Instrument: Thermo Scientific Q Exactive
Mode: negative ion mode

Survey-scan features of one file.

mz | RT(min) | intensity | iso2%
246.003 | 5.35 | 5.1e4 | -
171.958 | 5.35 | 4.7e4 | -
288.013 | 5.35 | 4.5e4 | -
206.010 | 5.36 | 2.5e5 | -
165.040 | 5.36 | 5.9e4 | -
126.905 | 5.37 | 3.0e5 | -
140.963 | 5.37 | 1.6e5 | -
105.954 | 5.37 | 8.6e4 | -
293.962 | 5.37 | 6.8e4 | -
248.977 | 5.37 | 5.3e4 | -
176.984 | 5.37 | 4.4e4 | -
235.974 | 5.37 | 4.2e4 | -
254.981 | 5.38 | 3.0e5 | -
114.936 | 5.38 | 2.7e5 | -
180.923 | 5.38 | 9.6e4 | -
132.982 | 5.38 | 5.8e4 | -
225.926 | 5.38 | 4.9e4 | -
537.665 | 5.38 | 4.8e4 | -
181.009 | 5.40 | 1.0e5 | -
514.672 | 5.40 | 8.5e4 | -
157.872 | 5.40 | 5.5e4 | -
183.037 | 5.40 | 4.8e4 | -
203.023 | 5.40 | 4.4e4 | -
207.945 | 5.40 | 4.2e4 | -
245.894 | 5.41 | 2.0e5 | -
237.091 | 5.41 | 1.7e5 | -
155.874 | 5.41 | 1.4e5 | -
135.045 | 5.41 | 1.2e5 | -
525.665 | 5.41 | 1.0e5 | -
148.952 | 5.41 | 7.6e4 | -
501.665 | 5.41 | 6.5e4 | -
316.979 | 5.41 | 6.5e4 | -
513.664 | 5.41 | 5.1e4 | -
235.953 | 5.41 | 4.8e4 | -
237.974 | 5.41 | 4.3e4 | -
141.071 | 5.42 | 1.6e5 | -
524.657 | 5.42 | 5.5e4 | -
202.026 | 5.42 | 4.3e4 | -
121.944 | 5.42 | 4.2e4 | -
174.992 | 5.43 | 1.6e5 | -
242.176 | 5.44 | 3.6e5 | -
223.020 | 5.44 | 2.2e5 | -
238.969 | 5.44 | 1.2e5 | -
304.071 | 5.44 | 1.0e5 | -
137.905 | 5.44 | 6.1e4 | -
183.898 | 5.44 | 5.0e4 | -
225.994 | 5.44 | 4.7e4 | -
143.991 | 5.45 | 2.9e5 | -
135.045 | 5.46 | 1.2e5 | -
122.025 | 5.47 | 1.0e5 | -
261.047 | 5.47 | 4.6e4 | -
314.946 | 5.48 | 3.5e5 | -
195.077 | 5.48 | 7.9e4 | -
219.977 | 5.48 | 6.4e4 | -
296.135 | 5.48 | 5.0e4 | -
313.946 | 5.49 | 5.9e4 | -
237.950 | 5.49 | 5.5e4 | -
89.926 | 5.50 | 1.2e5 | -
201.038 | 5.51 | 1.4e5 | -
119.077 | 5.52 | 2.4e5 | -
148.952 | 5.52 | 6.6e4 | -
166.984 | 5.52 | 5.5e4 | -
343.062 | 5.52 | 4.3e4 | -
244.067 | 5.53 | 1.1e5 | -
134.866 | 5.54 | 4.6e5 | -
118.993 | 5.54 | 2.4e5 | -
153.017 | 5.54 | 1.3e5 | -
156.912 | 5.54 | 9.7e4 | -
242.176 | 5.55 | 3.4e5 | -
381.101 | 5.55 | 1.6e5 | -
218.006 | 5.55 | 1.1e5 | -
360.071 | 5.55 | 7.7e4 | -
197.020 | 5.55 | 5.4e4 | -
165.019 | 5.56 | 1.7e5 | -
360.130 | 5.56 | 4.2e4 | -
119.076 | 5.57 | 1.9e5 | -
242.171 | 5.57 | 1.3e5 | -
179.132 | 5.57 | 1.1e5 | -
148.952 | 5.57 | 7.3e4 | -
239.195 | 5.57 | 6.6e4 | -
159.887 | 5.57 | 5.0e4 | -
89.051 | 5.57 | 4.2e4 | -
84.009 | 5.58 | 2.8e5 | -
91.029 | 5.58 | 4.6e4 | -
217.037 | 5.59 | 6.5e4 | -
263.038 | 5.59 | 4.4e4 | -
241.930 | 5.60 | 1.7e5 | -
178.979 | 5.60 | 1.5e5 | -
126.905 | 5.60 | 2.6e5 | -
294.997 | 5.60 | 6.3e4 | -
158.910 | 5.60 | 4.5e4 | -
220.996 | 5.60 | 4.3e4 | -
293.049 | 5.60 | 4.3e4 | -
90.028 | 5.61 | 2.0e5 | -
243.049 | 5.61 | 1.3e5 | -
419.141 | 5.61 | 1.0e5 | -
122.025 | 5.61 | 9.7e4 | -
199.038 | 5.61 | 5.0e4 | -
91.921 | 5.61 | 5.0e4 | -
106.928 | 5.61 | 4.3e4 | -
